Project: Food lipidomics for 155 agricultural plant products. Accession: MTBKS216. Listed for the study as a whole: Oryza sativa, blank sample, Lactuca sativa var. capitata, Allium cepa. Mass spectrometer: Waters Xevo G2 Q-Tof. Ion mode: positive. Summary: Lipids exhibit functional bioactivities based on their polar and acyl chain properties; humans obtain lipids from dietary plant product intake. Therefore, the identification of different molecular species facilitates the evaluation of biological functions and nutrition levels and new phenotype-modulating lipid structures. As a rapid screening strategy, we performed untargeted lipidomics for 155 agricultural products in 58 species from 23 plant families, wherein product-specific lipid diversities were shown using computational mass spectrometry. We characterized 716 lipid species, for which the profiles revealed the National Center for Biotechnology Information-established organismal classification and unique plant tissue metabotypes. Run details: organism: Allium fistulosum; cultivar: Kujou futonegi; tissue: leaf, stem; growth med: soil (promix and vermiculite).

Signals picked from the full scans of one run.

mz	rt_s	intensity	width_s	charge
867.719	449	9.9e2	8	-
409.385	449	8.5e2	5	-
750.688	449	8.4e2	5	-
445.375	449	7.1e2	7	-
780.561	449	5.0e2	6	-
629.573	449	4.3e2	5	-
928.788	449	9.5e2	6	-
782.653	449	9.3e2	5	-
534.415	449	6.1e2	8	-
1179.767	449	5.2e2	6	1
862.750	449	4.9e2	5	-
551.424	449	4.4e2	3	-
595.462	449	4.2e2	6	-
1465.982	449	3.6e2	3	-
929.806	449	3.5e2	8	-
555.439	449	2.8e2	3	-
255.211	449	2.8e2	5	-
767.634	449	2.7e2	5	-
782.565	450	1.3e3	17	-
759.565	450	9.2e2	9	-
704.631	450	9.1e2	5	-
894.549	450	6.6e2	9	-
622.616	450	4.1e2	3	-
996.825	450	3.8e2	5	-
167.034	450	3.6e2	9	-
611.550	451	1.2e3	7	-
846.772	451	1.0e3	7	1
960.809	451	5.2e2	5	-
597.426	451	3.1e2	8	-
959.777	451	2.6e2	6	-
1035.876	451	1.1e3	10	-
918.741	451	9.1e2	6	-
397.380	451	8.5e2	6	-
921.750	451	8.3e2	6	-
1451.987	451	2.6e2	9	-
391.281	452	1.5e3	4	-
1009.833	452	1.3e3	15	-
1467.993	452	1.1e3	4	-
714.507	452	1.0e3	36	1
881.738	452	9.3e2	6	-
883.741	452	8.4e2	4	-
689.484	452	2.6e2	7	-
690.506	453	1.3e3	34	-
1092.885	453	1.2e3	6	-
1050.885	453	4.3e2	6	-
973.816	453	4.2e2	7	-
347.276	453	3.4e2	10	-
745.594	453	7.9e2	7	-
543.477	453	6.6e2	8	-
1093.912	453	6.5e2	4	-
959.806	453	6.1e2	6	-
653.672	453	4.6e2	7	-
784.582	453	4.1e2	5	-
1085.732	453	3.3e2	7	-
147.932	454	1.4e3	20	-
1010.850	454	1.0e3	30	-
749.617	454	8.3e2	7	-
766.677	454	7.2e2	7	-
457.383	454	6.3e2	7	-
637.624	454	4.9e2	8	-
672.604	454	4.8e2	2	-
712.484	454	4.4e2	10	-
1037.878	454	3.6e2	6	-
335.272	454	3.6e2	13	-
149.932	454	1.5e3	7	-
595.481	454	1.5e3	4	1
1180.765	454	1.5e3	6	-
188.958	454	1.4e3	11	-
190.957	454	1.2e3	13	-
391.337	454	9.6e2	4	-
688.481	454	7.3e2	11	-
754.687	454	6.0e2	10	-
552.422	454	5.6e2	5	-
241.199	454	4.6e2	9	-
643.426	454	4.6e2	6	-
746.587	454	4.4e2	4	-
767.694	454	4.1e2	7	-
325.291	454	4.0e2	5	-
118.088	454	3.0e2	19	-
1114.877	454	2.6e2	5	-
758.552	456	1.6e3	12	-
445.379	456	1.5e3	10	1
177.165	456	1.5e3	10	-
203.182	456	1.3e3	9	-
764.617	456	9.9e2	9	-
413.320	456	7.9e2	8	-
765.631	456	7.7e2	9	-
579.409	456	7.1e2	6	-
392.288	456	6.5e2	16	-
1464.984	456	5.7e2	8	-
699.544	456	4.6e2	8	-
763.730	456	3.9e2	5	-
694.689	456	3.9e2	5	-
171.142	456	3.6e2	8	-
217.197	456	3.0e2	7	-
118.085	456	2.9e2	8	-
907.753	456	2.6e2	7	-
959.829	457	1.2e3	8	-
992.834	457	1.0e3	6	-
997.873	457	8.2e2	18	-
540.456	457	7.4e2	8	-
691.505	457	6.8e2	6	-
551.428	457	6.7e2	11	-
652.665	457	6.4e2	11	-
707.657	457	6.3e2	6	-
635.622	457	4.8e2	9	-
279.162	457	4.0e2	8	-
626.419	457	3.7e2	4	-
716.530	457	3.6e2	11	-
781.551	457	3.2e2	13	-
671.452	457	3.2e2	10	-
598.424	457	3.0e2	14	-
1468.021	458	6.3e2	17	-
707.717	458	4.5e2	5	-
784.573	458	3.9e2	8	-
716.490	458	3.2e2	16	-
1543.205	458	2.8e2	9	-
873.693	459	1.6e3	4	1
724.717	459	1.2e3	7	-
939.778	459	6.8e2	8	-
998.843	459	6.5e2	10	-
813.602	459	3.6e2	8	-
950.776	461	4.1e2	8	-
900.709	462	1.6e3	6	-
908.765	462	6.0e2	8	-
895.539	462	6.0e2	11	-
873.541	463	5.4e2	12	-
536.356	463	3.4e2	13	-
778.542	463	3.4e2	14	-
1036.881	465	1.6e3	12	-
891.792	465	1.3e3	10	1
959.820	466	6.6e2	9	-
715.507	466	6.1e2	9	-
931.827	468	1.4e3	16	-
163.148	468	5.0e2	13	-
756.544	468	4.0e2	15	-
189.162	468	3.4e2	18	-
151.077	470	1.6e3	7	-
645.597	470	1.2e3	7	-
665.687	470	8.4e2	10	-
203.179	470	7.7e2	12	-
177.164	470	7.2e2	9	-
149.133	470	6.9e2	10	-
191.180	470	6.1e2	12	-
781.672	470	5.3e2	7	-
299.274	470	3.3e2	9	-
271.236	470	3.0e2	12	-
391.281	472	1.5e3	26	-
872.566	472	1.5e3	13	-
170.126	472	8.9e2	16	-
666.681	472	5.6e2	15	-
809.718	472	4.4e2	10	-
689.488	472	3.7e2	19	-
111.092	472	2.9e2	20	-
630.562	473	1.3e3	7	-
697.478	473	3.4e2	10	-
839.765	475	1.4e3	11	1
885.769	475	7.5e2	9	-
879.747	475	6.3e2	6	-
926.800	475	5.7e2	7	-
873.584	476	6.7e2	10	-
129.103	476	4.5e2	29	-
954.789	476	4.0e2	9	-
575.502	476	3.7e2	7	-
1027.863	477	1.2e3	5	-
758.570	477	1.1e3	23	-
397.382	477	1.0e3	10	-
791.779	477	6.2e2	7	-
987.628	477	5.4e2	4	-
881.745	477	2.9e2	6	-
1012.852	479	1.2e3	8	-
917.700	479	1.0e3	10	-
794.721	479	8.7e2	10	-
1013.874	479	7.8e2	4	-
795.729	479	7.7e2	10	-
952.791	479	6.9e2	14	-
918.722	479	4.6e2	12	-
951.815	479	4.4e2	6	-
1023.920	479	3.9e2	8	-
663.662	480	1.2e3	6	1
1022.891	480	6.8e2	9	-
950.795	480	6.1e2	11	-
690.511	480	6.1e2	7	-
894.566	480	5.6e2	9	1
691.495	480	4.2e2	23	-
833.754	481	5.1e2	11	-
207.163	481	3.7e2	12	-
712.494	481	3.4e2	10	-
1172.334	482	1.6e3	6	1
1135.304	482	8.6e2	5	-
190.959	482	8.5e2	23	-
714.521	482	5.7e2	8	-
756.568	482	3.9e2	13	-
820.765	482	6.5e2	5	-
241.202	482	3.4e2	9	-
789.742	482	3.2e2	6	-
780.552	482	3.0e2	19	-
716.522	482	2.8e2	10	-
641.585	484	7.1e2	5	-
892.530	484	6.1e2	7	-
338.347	484	5.3e2	6	-
780.652	484	3.8e2	4	-
707.706	484	3.8e2	6	-
894.537	484	3.3e2	6	-
734.734	485	1.0e3	7	-
479.517	485	9.8e2	4	-
820.718	485	9.5e2	8	-
940.789	485	6.7e2	5	-
963.810	485	5.0e2	6	-
780.536	485	4.0e2	8	-
708.687	485	3.2e2	4	-
782.721	485	1.1e3	3	1
699.643	485	7.3e2	6	-
721.474	485	3.7e2	3	-
782.549	486	8.0e2	10	-
821.739	486	5.9e2	6	-
893.523	486	5.4e2	17	-
631.610	486	5.2e2	4	-
767.634	486	4.8e2	8	-
910.782	486	1.6e3	6	-
273.255	486	3.8e2	3	-
167.034	486	2.7e2	11	-
451.483	486	2.6e2	4	-
170.128	487	1.3e3	18	-
630.615	487	1.2e3	4	-
873.574	487	6.7e2	8	-
747.606	487	6.6e2	4	-
708.658	487	8.0e2	3	-
409.382	487	7.1e2	6	-
912.806	487	4.3e2	4	-
279.161	487	3.4e2	6	-
894.525	487	3.0e2	5	-
410.380	487	3.0e2	3	-
808.731	488	1.6e3	2	-
771.513	488	1.0e3	3	1
794.703	488	9.4e2	4	-
996.867	488	5.1e2	3	-
870.744	488	4.4e2	2	-
685.646	488	4.0e2	3	-
919.822	488	3.9e2	9	-
689.488	488	3.4e2	6	-
207.160	488	2.7e2	9	-
1023.889	488	1.4e3	6	1
994.854	488	1.2e3	5	-
852.696	488	5.4e2	5	-
782.578	488	5.1e2	4	-
1007.832	488	3.7e2	6	-
756.555	488	3.4e2	4	-
338.340	488	3.3e2	10	-
714.510	489	5.0e2	11	-
959.866	489	4.5e2	9	-
709.682	489	4.3e2	4	-
929.818	489	3.5e2	7	-
860.789	489	2.7e2	3	-
931.789	490	9.8e2	4	1
851.698	490	5.1e2	6	-
809.741	490	5.0e2	6	-
392.282	490	4.7e2	8	-
958.859	490	4.2e2	11	-
872.931	490	3.9e2	4	-
685.669	490	3.4e2	6	-
1009.853	490	3.1e2	7	-
712.486	490	3.0e2	7	-
988.862	491	1.2e3	7	-
680.681	491	1.1e3	5	-
1002.865	491	9.4e2	7	1
851.740	491	3.3e2	4	-
960.814	492	1.0e3	7	-
989.845	492	9.2e2	7	-
715.504	492	6.1e2	5	-
946.809	492	5.6e2	7	-
928.788	492	5.4e2	5	-
876.799	492	5.0e2	11	-
916.832	492	4.9e2	7	-
958.836	492	4.8e2	11	-
942.819	493	1.2e3	12	1
886.790	493	9.9e2	7	-
759.574	493	6.5e2	4	-
782.570	493	5.4e2	8	-
894.734	493	5.3e2	7	-
684.646	493	3.7e2	6	-
969.822	494	5.8e2	7	-
942.773	494	3.2e2	9	-
1014.872	495	8.0e2	10	-
691.490	495	5.3e2	8	-
954.801	495	4.1e2	7	-
538.456	495	2.6e2	12	-
912.791	496	8.1e2	7	-
975.843	496	3.9e2	9	-
241.203	496	3.6e2	15	-
111.091	496	2.8e2	6	-
722.678	497	1.3e3	7	-
834.755	497	1.2e3	9	-
736.760	497	8.8e2	9	-
797.738	497	6.9e2	9	-
736.747	497	8.0e2	6	-
944.823	497	5.9e2	4	-
823.765	497	4.1e2	11	-
673.632	497	3.1e2	5	-
903.831	498	1.2e3	7	1
758.565	498	6.8e2	12	-
945.849	498	4.0e2	4	-
538.435	498	3.1e2	11	-
188.958	499	8.8e2	8	-
612.549	499	8.6e2	5	-
723.671	499	7.6e2	5	-
629.557	499	6.5e2	5	-
693.707	499	5.2e2	6	-
992.845	499	4.8e2	5	-
680.616	499	4.7e2	3	-
1029.890	499	4.0e2	5	-
1016.870	499	3.2e2	8	-
716.521	499	3.1e2	13	-
903.748	499	1.5e3	3	-
860.774	499	1.5e3	11	1
927.803	499	1.3e3	4	-
919.708	499	1.1e3	10	-
928.821	499	7.3e2	7	1
965.830	499	6.5e2	3	-
679.621	499	5.1e2	9	-
954.845	499	3.6e2	3	-
929.809	499	3.4e2	6	-
920.696	499	3.2e2	5	-
942.841	500	9.8e2	4	-
672.637	500	8.2e2	3	-
690.511	500	7.8e2	11	-
712.496	500	6.0e2	4	-
782.558	500	5.9e2	4	-
630.574	500	3.3e2	5	-
867.809	500	2.7e2	5	-
694.709	501	9.6e2	16	1
823.737	501	8.3e2	7	-
663.656	501	6.4e2	6	-
695.699	501	5.6e2	9	-
678.688	501	4.5e2	7	1
1129.316	501	4.4e2	4	-
986.828	501	3.7e2	6	-
927.818	501	1.3e3	5	-
966.832	501	7.9e2	5	-
1028.881	501	6.4e2	8	-
678.674	501	5.2e2	5	-
973.822	501	4.2e2	2	-
954.826	501	4.2e2	3	-
111.093	501	2.6e2	8	-
708.617	502	4.7e2	5	-
873.573	502	4.6e2	23	-
750.752	502	4.2e2	3	-
1036.880	503	1.3e3	7	-
149.934	503	7.7e2	7	-
190.956	503	6.0e2	8	-
279.161	503	5.2e2	4	-
1210.337	503	5.1e2	7	-
915.793	503	2.7e2	4	-
1244.352	504	1.4e3	7	-
976.832	504	1.4e3	7	-
822.757	504	1.4e3	7	-
912.804	504	1.2e3	14	-
1037.896	504	1.1e3	5	-
1085.718	504	9.1e2	5	-
1083.731	504	8.5e2	5	-
893.547	504	6.1e2	7	-
861.755	504	4.9e2	4	1
997.830	504	4.3e2	6	-
747.609	504	4.1e2	5	-
199.170	504	3.9e2	8	-
751.629	504	3.3e2	7	-
1008.855	504	2.9e2	5	-
1243.367	505	1.2e3	8	-
691.694	505	1.1e3	8	-
998.851	505	5.0e2	6	-
824.759	505	3.9e2	10	-
1064.894	505	3.7e2	6	-
170.131	505	7.5e2	6	-
1086.742	505	6.8e2	7	-
749.724	505	6.6e2	3	-
714.511	505	4.8e2	7	-
973.871	505	4.0e2	8	-
875.800	506	1.0e3	5	-
617.590	506	5.3e2	5	-
951.818	506	3.4e2	7	-
863.778	507	6.2e2	4	-
1084.732	507	3.8e2	5	-
169.135	507	2.7e2	9	-
891.817	507	4.6e2	7	-
940.802	507	3.0e2	6	-
853.724	508	1.4e3	6	-
811.761	508	8.6e2	6	-
964.845	508	5.4e2	6	-
869.693	508	4.8e2	5	-
948.780	509	8.9e2	3	-
147.930	509	7.8e2	9	-
758.588	509	3.5e2	8	-
892.538	509	3.4e2	10	-
129.104	509	3.0e2	5	-
774.711	509	1.5e3	5	1
965.830	509	8.2e2	7	-
762.713	509	5.1e2	5	-
118.085	509	5.1e2	5	-
170.135	509	4.3e2	3	-
338.342	509	4.0e2	5	-
